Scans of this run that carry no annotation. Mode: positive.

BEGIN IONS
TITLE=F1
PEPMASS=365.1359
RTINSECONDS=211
365.136 100
303.292 19
89.059 15
358.099 15
193.093 14
363.186 13
206.088 12
291.153 11
193.073 11
207.096 10
249.113 10
256.087 10
342.172 10
309.214 10
282.131 9
359.245 8
201.146 7
317.203 6
303.118 4
321.303 2
END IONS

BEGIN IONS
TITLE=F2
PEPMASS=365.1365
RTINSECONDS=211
365.136 100
210.070 13
342.194 10
177.112 10
359.249 9
202.109 9
363.144 8
133.086 8
363.184 8
174.126 7
246.926 6
201.091 5
318.212 4
363.246 4
259.231 4
END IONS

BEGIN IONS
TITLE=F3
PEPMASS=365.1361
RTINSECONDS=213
183.098 100
152.037 97
185.102 92
363.269 72
331.194 66
355.227 66
328.052 57
281.179 54
341.241 32
221.055 15
END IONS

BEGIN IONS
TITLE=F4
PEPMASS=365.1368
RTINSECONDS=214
365.141 100
363.187 30
83.021 18
149.022 17
363.322 16
123.054 16
109.065 14
243.105 14
264.168 13
329.214 13
189.132 11
211.151 11
251.142 11
265.136 11
299.193 11
337.165 10
215.131 10
222.086 10
307.182 10
341.163 10
306.267 10
217.089 9
END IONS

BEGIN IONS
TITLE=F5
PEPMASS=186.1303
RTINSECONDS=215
163.120 100
125.983 27
99.059 16
144.991 16
141.087 13
145.096 13
155.042 7
174.945 7
181.129 4
END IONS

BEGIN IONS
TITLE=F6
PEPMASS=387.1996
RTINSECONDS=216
387.205 100
233.071 22
275.170 19
121.102 18
385.184 16
385.148 15
345.161 14
293.119 13
369.145 13
339.110 12
313.158 9
133.081 6
356.146 6
250.958 4
END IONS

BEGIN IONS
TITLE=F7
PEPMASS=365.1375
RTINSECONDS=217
365.136 100
215.124 44
363.212 28
339.218 20
239.092 15
352.118 15
225.114 14
267.165 13
167.070 13
363.163 12
161.129 12
349.296 12
275.135 12
347.320 12
263.175 11
286.254 11
166.086 11
265.140 10
343.133 10
283.040 10
165.130 9
363.250 8
END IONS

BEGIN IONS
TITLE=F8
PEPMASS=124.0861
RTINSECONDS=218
124.087 100
124.038 46
123.081 29
END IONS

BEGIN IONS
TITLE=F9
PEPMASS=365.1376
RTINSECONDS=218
365.138 100
204.108 17
139.071 17
227.215 13
347.197 13
315.172 13
248.089 12
292.165 11
307.094 10
283.077 10
181.083 9
329.149 9
167.070 8
171.090 8
279.173 7
283.161 7
363.181 7
305.165 7
319.155 7
338.201 6
279.311 5
179.226 4
END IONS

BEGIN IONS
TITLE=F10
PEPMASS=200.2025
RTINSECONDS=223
200.203 100
171.007 14
183.130 12
185.043 7
133.942 7
154.082 6
END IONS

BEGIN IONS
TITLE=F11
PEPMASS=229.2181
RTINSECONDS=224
229.216 100
184.175 79
123.944 59
213.168 55
END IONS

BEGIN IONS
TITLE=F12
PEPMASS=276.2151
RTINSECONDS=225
276.217 100
87.042 9
221.060 8
83.087 7
256.184 7
133.104 7
259.158 6
207.147 5
183.175 4
271.028 3
252.048 2
268.310 2
END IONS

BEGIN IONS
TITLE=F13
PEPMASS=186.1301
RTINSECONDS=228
163.112 100
182.140 26
181.122 24
164.116 23
146.962 21
127.095 20
99.063 19
164.907 19
113.985 19
145.100 18
143.081 15
181.947 12
169.123 11
146.107 6
END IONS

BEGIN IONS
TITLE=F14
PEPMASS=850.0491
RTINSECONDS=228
807.999 100
850.047 47
543.953 12
808.990 9
675.984 9
245.932 7
151.079 7
655.961 6
227.926 6
299.930 6
435.100 5
247.939 5
318.927 5
231.147 5
91.056 5
289.191 5
695.972 5
317.937 5
295.921 4
105.072 4
167.106 4
421.080 4
END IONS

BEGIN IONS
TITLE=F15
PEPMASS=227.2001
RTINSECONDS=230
107.082 100
209.072 98
164.931 92
203.964 79
129.129 70
211.121 58
209.151 56
191.140 42
149.059 38
END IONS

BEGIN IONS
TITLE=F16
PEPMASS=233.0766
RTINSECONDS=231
175.111 100
231.139 76
159.103 55
END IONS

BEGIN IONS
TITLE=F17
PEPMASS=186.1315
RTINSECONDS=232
163.115 100
186.131 83
181.125 45
145.105 28
84.957 24
182.115 20
111.077 20
167.112 16
157.087 14
164.119 11
151.042 11
129.089 11
159.969 11
151.073 11
170.060 10
177.129 9
181.095 6
END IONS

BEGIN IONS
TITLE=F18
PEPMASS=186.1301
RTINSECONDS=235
163.114 100
186.130 90
99.063 26
181.116 21
135.078 19
181.133 17
167.097 16
127.094 15
133.070 15
181.084 15
143.095 14
END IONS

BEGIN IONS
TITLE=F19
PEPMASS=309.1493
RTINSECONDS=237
309.148 100
293.215 20
235.079 17
307.194 14
187.110 13
291.154 12
307.150 11
133.061 10
157.052 10
162.064 10
207.084 9
170.104 9
171.020 8
181.130 8
165.090 7
251.162 7
253.087 7
256.113 7
189.804 7
191.147 6
249.182 6
249.098 6
END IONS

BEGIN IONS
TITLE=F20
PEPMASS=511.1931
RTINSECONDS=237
511.189 100
133.085 44
107.068 33
270.192 27
183.112 24
168.035 22
235.082 21
304.239 21
491.257 21
459.274 20
236.159 20
134.093 19
162.062 19
222.157 18
267.114 18
508.308 18
394.202 17
337.103 16
489.125 15
152.065 15
267.152 15
239.138 14
END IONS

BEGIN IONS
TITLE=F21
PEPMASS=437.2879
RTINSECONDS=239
437.285 100
417.223 23
435.271 21
419.081 19
419.266 13
249.156 12
366.088 12
351.118 11
229.160 11
252.171 10
325.168 8
425.312 8
433.112 8
242.891 5
323.875 5
331.162 5
368.258 5
331.242 4
281.704 4
331.198 4
363.963 3
END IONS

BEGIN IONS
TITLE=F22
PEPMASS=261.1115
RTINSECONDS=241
261.113 100
143.068 11
259.117 11
244.166 9
200.193 9
225.137 3
END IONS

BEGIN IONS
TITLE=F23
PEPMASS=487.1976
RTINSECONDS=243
325.140 100
326.152 27
177.111 24
245.097 22
467.305 19
107.050 18
178.066 18
383.180 18
265.145 17
275.099 17
241.214 17
251.034 17
237.122 16
265.085 16
443.184 16
313.132 15
339.216 15
393.193 15
284.127 15
485.319 15
261.108 15
281.018 14
END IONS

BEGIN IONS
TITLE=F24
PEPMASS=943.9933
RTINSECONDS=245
943.983 100
331.129 12
177.093 10
914.197 9
131.084 9
238.106 9
169.083 9
269.138 8
323.218 8
367.108 8
420.246 8
119.089 8
289.178 8
151.080 8
365.262 8
127.041 8
169.101 8
245.126 7
207.067 7
178.062 7
341.129 7
205.116 7
END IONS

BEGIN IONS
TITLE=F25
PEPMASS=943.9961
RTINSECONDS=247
944.002 100
499.300 20
388.251 19
183.107 17
193.083 16
908.239 15
497.313 15
717.438 14
264.162 14
223.144 13
149.096 13
213.161 13
543.339 13
195.102 13
341.220 13
417.195 13
278.183 12
240.138 12
133.055 11
267.174 11
185.123 11
797.309 11
END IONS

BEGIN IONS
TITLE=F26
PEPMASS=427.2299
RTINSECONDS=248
427.225 100
425.165 36
425.246 24
189.041 19
183.070 18
197.017 17
352.185 16
175.138 16
267.125 16
365.149 15
233.151 14
211.098 13
212.095 13
217.140 10
387.209 9
233.173 6
END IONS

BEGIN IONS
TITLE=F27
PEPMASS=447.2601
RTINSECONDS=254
296.156 100
234.127 95
431.223 94
189.084 89
321.112 89
173.135 86
265.169 86
361.201 86
391.218 86
430.149 83
331.225 75
345.280 74
217.145 72
330.142 68
183.175 66
358.122 63
119.089 57
263.099 54
329.034 51
443.991 51
349.179 43
297.145 42
END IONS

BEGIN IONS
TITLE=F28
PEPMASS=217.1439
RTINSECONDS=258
217.145 100
97.100 24
125.096 21
135.080 12
190.121 11
107.088 11
124.087 7
END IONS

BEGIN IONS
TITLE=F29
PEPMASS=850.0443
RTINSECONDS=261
808.002 100
850.042 43
809.008 24
563.963 14
675.977 10
431.939 9
185.132 8
594.025 7
133.083 7
245.946 6
227.926 6
451.957 5
339.936 5
397.138 5
254.970 5
253.132 5
250.919 5
134.109 5
177.055 5
256.962 5
425.269 5
272.980 5
END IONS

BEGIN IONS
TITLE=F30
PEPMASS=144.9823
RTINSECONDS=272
144.985 100
121.972 46
103.960 20
131.956 15
END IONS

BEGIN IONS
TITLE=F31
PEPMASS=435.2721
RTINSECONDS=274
167.087 100
433.262 100
331.203 90
209.086 86
234.112 62
319.183 56
411.025 52
225.113 47
232.885 46
391.230 44
181.071 19
END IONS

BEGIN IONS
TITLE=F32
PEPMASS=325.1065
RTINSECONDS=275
325.106 100
96.087 37
153.067 30
323.131 26
303.157 25
201.137 22
129.076 22
305.189 21
323.192 21
95.087 20
171.143 20
125.130 20
297.181 18
281.149 17
249.258 16
267.273 14
265.183 13
270.201 7
288.203 7
285.282 6
END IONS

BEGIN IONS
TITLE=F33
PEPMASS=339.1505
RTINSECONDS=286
198.991 100
180.981 28
97.101 18
217.011 15
97.060 14
86.102 13
85.099 12
337.223 12
126.135 12
207.146 11
195.081 10
99.006 9
221.123 9
85.061 8
207.109 8
167.064 8
193.150 7
316.157 6
END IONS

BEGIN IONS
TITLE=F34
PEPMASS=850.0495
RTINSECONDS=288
807.998 100
850.049 24
675.974 11
809.007 10
563.973 5
248.917 4
319.932 4
END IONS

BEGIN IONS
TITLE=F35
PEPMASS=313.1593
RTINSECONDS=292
313.159 100
149.058 42
156.111 25
230.145 24
91.053 22
279.197 21
252.164 20
311.167 18
271.263 18
209.114 15
177.125 14
255.151 12
311.255 11
291.950 10
265.169 10
311.138 9
END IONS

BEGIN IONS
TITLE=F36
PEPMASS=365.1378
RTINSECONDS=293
171.140 100
365.142 53
363.172 14
109.099 14
243.163 13
169.087 13
179.139 11
83.020 11
172.142 10
308.267 9
279.159 6
END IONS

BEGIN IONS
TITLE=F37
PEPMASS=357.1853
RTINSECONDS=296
254.248 100
255.254 33
352.160 4
END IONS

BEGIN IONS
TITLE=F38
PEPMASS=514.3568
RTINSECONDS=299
171.138 100
497.336 13
172.146 9
498.331 6
221.150 5
133.088 4
END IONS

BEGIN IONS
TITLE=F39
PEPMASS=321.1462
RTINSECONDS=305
107.073 100
305.137 86
118.087 76
101.053 63
175.097 59
129.055 57
139.041 57
319.225 37
279.179 30
210.164 23
155.139 21
184.974 21
205.115 16
305.217 14
END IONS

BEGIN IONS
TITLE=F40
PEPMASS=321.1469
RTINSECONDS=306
321.150 100
261.159 19
125.135 12
263.130 12
304.210 9
258.187 8
104.958 8
117.914 4
319.163 4
END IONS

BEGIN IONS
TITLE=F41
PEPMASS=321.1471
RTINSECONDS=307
321.149 100
171.140 16
127.147 15
278.056 13
304.283 12
179.139 12
210.106 12
239.190 10
319.179 8
187.950 4
291.143 4
END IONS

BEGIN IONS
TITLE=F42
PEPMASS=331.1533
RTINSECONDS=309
148.987 100
329.231 93
331.151 71
225.014 29
167.001 18
264.018 17
259.197 16
294.274 14
295.214 11
262.249 8
END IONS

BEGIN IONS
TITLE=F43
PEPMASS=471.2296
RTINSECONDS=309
225.009 100
331.070 54
143.032 51
291.243 44
243.017 41
313.061 36
151.094 36
145.052 32
226.004 28
333.067 28
107.068 25
365.134 16
185.190 16
206.991 15
269.041 14
295.059 14
104.069 14
95.046 13
85.100 13
347.117 13
275.158 12
469.235 10
END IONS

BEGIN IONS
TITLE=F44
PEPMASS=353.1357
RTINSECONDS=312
353.134 100
351.275 72
133.083 60
177.113 52
89.061 30
277.211 28
240.141 27
265.166 26
159.113 23
81.068 23
127.110 21
335.224 17
311.118 14
351.217 11
183.174 9
336.350 8
299.934 7
245.191 5
221.138 4
END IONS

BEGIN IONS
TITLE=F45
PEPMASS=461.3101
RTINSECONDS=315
461.305 100
443.278 9
195.219 8
227.127 6
421.130 5
205.155 5
268.254 5
97.102 5
323.788 4
378.146 3
458.331 3
203.865 2
END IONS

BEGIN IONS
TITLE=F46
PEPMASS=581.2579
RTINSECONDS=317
581.250 100
401.289 50
483.291 43
402.300 24
277.173 17
383.278 17
165.133 16
199.138 15
289.178 15
307.188 15
250.159 14
297.232 13
375.205 13
485.309 13
272.253 12
484.332 12
452.258 11
167.101 11
521.088 10
178.997 9
348.941 8
455.291 8
END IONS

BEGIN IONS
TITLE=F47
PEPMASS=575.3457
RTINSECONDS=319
299.164 100
300.172 31
317.173 11
147.067 10
318.187 8
222.130 7
265.166 7
287.270 6
536.340 6
309.205 6
307.185 6
573.319 6
555.308 6
572.253 6
340.185 5
283.228 5
397.231 5
240.166 5
301.187 5
335.029 5
END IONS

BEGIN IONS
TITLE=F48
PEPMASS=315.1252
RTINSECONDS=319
149.061 100
313.219 34
150.067 22
97.065 18
236.209 18
256.227 17
279.229 15
278.183 14
269.183 13
277.204 12
255.228 11
223.851 6
287.181 6
181.114 5
END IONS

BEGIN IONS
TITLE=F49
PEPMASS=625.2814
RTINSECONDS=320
527.317 100
445.315 99
622.033 73
625.284 72
623.033 38
545.327 34
528.317 32
343.136 15
243.121 14
245.229 14
623.292 14
351.153 13
446.322 13
287.976 12
113.096 10
212.914 10
333.955 10
233.069 10
331.193 10
529.331 9
244.230 8
353.966 8
END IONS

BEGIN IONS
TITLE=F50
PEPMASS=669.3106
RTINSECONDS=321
669.313 100
571.342 76
489.339 74
490.344 35
589.355 29
572.339 26
343.131 11
281.104 10
650.415 9
198.987 9
401.274 9
315.128 9
602.284 8
484.257 8
394.321 7
245.153 7
467.137 7
591.366 6
351.149 6
256.162 6
336.309 6
393.290 6
END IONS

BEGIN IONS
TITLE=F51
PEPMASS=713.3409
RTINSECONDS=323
533.368 100
713.339 80
615.371 64
534.367 35
616.376 26
633.373 17
634.399 11
263.165 7
617.381 7
587.374 6
618.400 5
711.250 5
379.228 5
105.067 5
233.102 4
142.943 4
533.298 4
208.993 4
308.180 4
359.183 4
END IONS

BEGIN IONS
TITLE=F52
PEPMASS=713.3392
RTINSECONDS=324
713.341 100
615.371 64
533.367 47
616.376 24
534.372 19
633.384 18
634.394 11
535.373 11
291.218 7
636.380 6
415.259 6
592.332 6
587.378 5
617.384 5
169.107 5
305.181 5
552.216 5
415.124 4
588.382 4
604.379 4
153.093 4
406.224 4
END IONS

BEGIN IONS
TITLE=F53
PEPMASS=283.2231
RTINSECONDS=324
283.224 100
265.258 19
243.233 10
267.190 8
135.072 6
151.142 6
171.148 6
129.090 5
181.161 4
264.235 4
154.812 2
229.137 2
END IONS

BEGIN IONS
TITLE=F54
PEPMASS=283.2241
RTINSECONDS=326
283.226 100
267.191 20
249.180 13
121.103 12
221.139 12
243.230 10
185.185 9
266.230 9
165.086 8
245.220 8
267.232 8
143.112 8
135.121 8
242.212 7
END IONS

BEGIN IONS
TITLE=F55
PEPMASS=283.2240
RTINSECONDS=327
283.224 100
242.255 28
237.222 21
137.101 19
249.189 17
241.212 14
END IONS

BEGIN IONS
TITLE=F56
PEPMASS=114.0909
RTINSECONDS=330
114.095 100
113.021 17
113.962 13
END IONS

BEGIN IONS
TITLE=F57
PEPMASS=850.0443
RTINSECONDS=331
808.002 100
850.052 41
809.006 15
675.984 10
299.165 7
543.957 6
655.980 5
228.908 4
247.938 4
748.446 4
END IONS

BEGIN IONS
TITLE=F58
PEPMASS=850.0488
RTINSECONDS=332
807.996 100
850.046 47
809.005 19
543.968 7
675.974 7
256.963 6
327.252 6
563.961 6
431.943 5
END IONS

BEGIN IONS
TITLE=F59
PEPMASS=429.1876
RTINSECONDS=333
429.192 100
195.124 13
349.300 6
91.053 5
350.296 4
151.094 4
253.065 4
404.096 4
223.112 3
142.933 3
189.132 3
211.088 3
367.097 3
195.056 2
305.198 2
315.188 2
209.111 2
351.135 2
427.303 2
284.130 1
END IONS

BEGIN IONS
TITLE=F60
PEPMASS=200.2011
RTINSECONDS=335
200.198 100
176.976 8
END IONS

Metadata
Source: Homo sapiens
MS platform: maXis
Preparation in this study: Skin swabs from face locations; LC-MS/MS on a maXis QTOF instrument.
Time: day 14, 24 hours after use
Material: facial skin swab
Treatment: Colgate facial cleanser
Title: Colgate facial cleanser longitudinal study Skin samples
